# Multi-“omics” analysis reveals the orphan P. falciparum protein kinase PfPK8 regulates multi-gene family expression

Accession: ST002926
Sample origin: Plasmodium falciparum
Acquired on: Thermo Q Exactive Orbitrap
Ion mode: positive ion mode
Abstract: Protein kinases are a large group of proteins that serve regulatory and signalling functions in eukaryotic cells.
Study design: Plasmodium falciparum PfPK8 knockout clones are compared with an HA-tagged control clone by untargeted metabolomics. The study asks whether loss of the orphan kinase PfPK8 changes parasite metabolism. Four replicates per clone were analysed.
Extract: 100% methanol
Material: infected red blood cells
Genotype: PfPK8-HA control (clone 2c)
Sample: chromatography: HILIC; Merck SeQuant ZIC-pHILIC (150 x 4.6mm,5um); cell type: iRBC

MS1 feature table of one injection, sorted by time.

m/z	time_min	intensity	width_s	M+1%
276.195	9.46	1.1e5	9	-
250.188	9.47	2.5e5	15	-
225.098	9.50	7.0e5	23	-
484.242	9.50	1.6e5	9	-
738.288	9.52	1.1e6	76	-
331.756	9.52	3.5e5	12	-
790.628	9.54	2.4e5	12	-
161.096	9.55	4.9e5	4	-
357.283	9.55	4.4e5	9	-
1083.438	9.55	3.6e5	9	-
964.391	9.55	3.5e5	8	-
246.145	9.55	2.7e5	13	-
244.201	9.55	1.3e5	5	-
1073.451	9.58	6.9e5	5	-
726.290	9.58	3.6e5	8	-
845.844	9.60	4.6e5	8	-
200.200	9.60	1.7e5	10	-
88.075	9.63	3.4e5	5	-
484.244	9.63	1.7e5	6	-
739.284	9.65	7.1e5	71	-
136.062	9.65	6.6e5	12	-
1072.450	9.65	6.5e5	10	-
477.317	9.65	4.3e5	15	-
582.299	9.65	3.3e5	14	-
1083.942	9.65	1.7e5	14	-
1192.499	9.66	8.2e5	7	36
374.236	9.66	8.1e5	51	-
340.216	9.66	4.9e5	22	-
964.894	9.66	3.7e5	25	-
340.313	9.66	2.3e5	8	-
105.933	9.66	1.6e5	31	-
1192.005	9.66	1.5e5	7	-
104.107	9.66	1.5e5	12	-
956.404	9.68	4.6e5	21	-
284.164	9.68	3.6e5	14	-
452.192	9.68	1.5e5	10	-
581.297	9.70	1.1e6	20	-
1072.950	9.70	5.4e5	16	-
719.299	9.70	3.3e5	6	-
477.296	9.71	1.1e6	7	-
240.083	9.71	6.4e5	23	-
240.141	9.71	5.3e5	10	-
789.617	9.71	1.7e5	5	-
1191.498	9.73	4.9e5	14	-
151.096	9.73	1.1e5	10	-
344.201	9.74	4.6e5	5	-
734.565	9.74	1.5e5	10	-
258.182	9.74	1.5e5	7	-
227.677	9.76	2.1e5	8	-
131.118	9.76	2.1e5	28	-
262.091	9.76	1.6e5	5	-
740.286	9.76	1.6e5	12	-
312.264	9.77	4.6e5	5	-
221.096	9.77	3.3e5	10	-
746.571	9.77	3.0e5	10	-
212.103	9.77	1.4e5	17	-
223.096	9.77	1.4e5	4	-
1113.132	9.79	2.5e5	9	-
250.188	9.79	2.3e5	8	-
88.075	9.80	4.9e5	9	-
234.133	9.80	1.8e5	10	-
953.904	9.82	1.0e6	25	-
1072.948	9.82	5.7e5	5	-
477.093	9.82	5.7e5	10	-
319.140	9.82	4.9e5	19	-
299.713	9.82	4.1e5	9	-
1191.998	9.82	3.0e5	9	-
177.091	9.82	1.9e5	5	-
755.257	9.82	1.7e5	12	-
835.352	9.84	7.8e5	23	65
356.255	9.84	4.1e5	6	-
130.966	9.84	3.5e5	7	-
113.107	9.84	1.4e5	9	-
805.850	9.85	1.4e5	7	-
954.901	9.87	4.5e5	15	-
187.126	9.87	1.2e5	6	-
845.843	9.88	3.4e5	9	-
413.790	9.88	3.0e5	45	-
412.304	9.88	1.6e5	10	-
499.243	9.88	1.5e5	6	-
339.252	9.90	3.8e5	20	-
557.238	9.90	2.1e5	18	-
1083.441	9.90	1.9e5	11	-
245.150	9.90	1.6e5	16	-
1073.953	9.91	3.6e5	10	-
384.188	9.91	3.0e5	10	-
239.159	9.93	6.1e5	15	-
845.342	9.93	5.4e5	10	-
923.397	9.93	5.0e5	12	-
381.178	9.93	1.7e5	8	-
130.045	9.93	1.3e5	6	-
516.163	9.95	2.6e5	17	-
146.980	9.96	5.0e5	11	-
412.797	9.96	4.9e5	24	-
241.075	9.96	2.9e5	9	-
789.618	9.98	1.8e5	10	-
149.023	9.99	1.0e6	152	-
753.258	9.99	7.6e5	26	20
279.159	9.99	5.1e5	16	-
231.098	9.99	3.3e5	12	-
194.118	9.99	3.0e5	16	-
221.095	9.99	1.8e5	7	-
746.568	9.99	1.7e5	15	-
372.270	9.99	1.7e5	5	-
685.300	10.01	9.4e5	14	51
235.689	10.01	9.3e5	7	-
100.076	10.01	9.3e5	68	-
392.287	10.01	7.1e5	17	-
804.850	10.01	6.8e5	20	79
258.279	10.01	6.1e5	30	-
566.251	10.01	6.0e5	6	-
249.108	10.01	5.6e5	6	-
212.121	10.01	5.6e5	7	-
923.898	10.01	5.5e5	17	-
965.392	10.01	5.5e5	10	-
244.202	10.01	5.2e5	5	-
340.302	10.01	5.2e5	17	-
423.235	10.01	5.0e5	6	-
312.265	10.01	4.9e5	10	-
697.540	10.01	4.9e5	5	-
284.164	10.01	4.6e5	5	-
451.197	10.01	4.5e5	18	-
192.138	10.01	4.3e5	5	-
212.085	10.01	2.4e5	22	-
400.219	10.01	2.2e5	10	-
373.255	10.01	2.1e5	6	-
235.171	10.01	1.8e5	5	-
113.107	10.01	1.7e5	7	-
477.115	10.03	6.5e5	9	-
357.283	10.03	4.3e5	10	-
223.097	10.03	4.0e5	8	-
232.154	10.04	2.9e5	10	-
198.148	10.04	2.8e5	15	-
123.055	10.04	2.5e5	9	-
1042.444	10.04	1.9e5	10	-
242.115	10.04	1.5e5	6	-
239.052	10.06	5.2e5	4	-
924.397	10.06	3.9e5	14	-
241.154	10.06	3.2e5	5	-
100.112	10.06	1.6e5	14	-
122.096	10.07	5.5e5	20	-
686.299	10.07	3.9e5	6	-
250.188	10.07	3.6e5	23	-
217.108	10.09	4.0e5	30	-
517.159	10.09	3.0e5	6	-
737.785	10.09	3.0e5	6	-
299.138	10.09	2.6e5	7	-
111.044	10.09	1.8e5	26	-
804.349	10.11	7.9e5	15	-
893.393	10.11	4.5e5	10	-
231.170	10.11	4.4e5	11	-
244.154	10.11	3.8e5	18	-
343.172	10.11	1.6e5	8	-
258.182	10.11	1.5e5	7	-
977.382	10.12	7.1e5	48	-
657.298	10.12	5.4e5	18	-
550.249	10.12	3.8e5	8	-
740.282	10.12	3.4e5	7	-
485.333	10.12	2.4e5	30	-
188.128	10.12	1.4e5	14	-
329.182	10.14	4.8e5	9	-
501.185	10.14	4.4e5	6	-
331.756	10.14	3.5e5	12	-
169.086	10.14	3.5e5	25	-
1191.493	10.14	2.8e5	6	-
177.091	10.14	1.8e5	8	-
190.107	10.14	1.8e5	21	-
327.206	10.14	1.7e5	12	-
88.076	10.15	5.8e5	6	-
166.050	10.15	5.7e5	4	-
271.319	10.15	5.2e5	30	-
356.255	10.15	4.0e5	12	-
526.372	10.15	3.7e5	17	-
172.169	10.15	3.1e5	29	-
131.053	10.15	3.0e5	15	-
200.200	10.15	3.0e5	20	-
284.221	10.15	2.9e5	22	-
924.897	10.15	1.8e5	4	-
261.144	10.15	1.8e5	15	-
1098.485	10.15	1.7e5	5	-
158.154	10.15	1.3e5	5	-
167.090	10.17	9.6e5	16	-
341.764	10.17	7.9e5	16	-
302.124	10.17	6.0e5	10	-
138.043	10.17	5.1e5	11	-
104.070	10.17	4.4e5	24	-
188.111	10.17	4.4e5	9	-
399.189	10.17	3.9e5	17	-
384.187	10.17	3.7e5	14	-
880.382	10.17	2.8e5	15	-
234.134	10.17	2.6e5	25	-
144.138	10.18	4.6e5	11	-
477.147	10.20	8.7e5	4	-
262.091	10.20	3.3e5	24	-
146.081	10.22	6.7e5	12	-
88.076	10.22	4.7e5	4	-
469.338	10.22	4.2e5	11	-
549.748	10.23	7.0e5	12	-
245.150	10.23	3.1e5	18	-
171.102	10.23	1.8e5	33	-
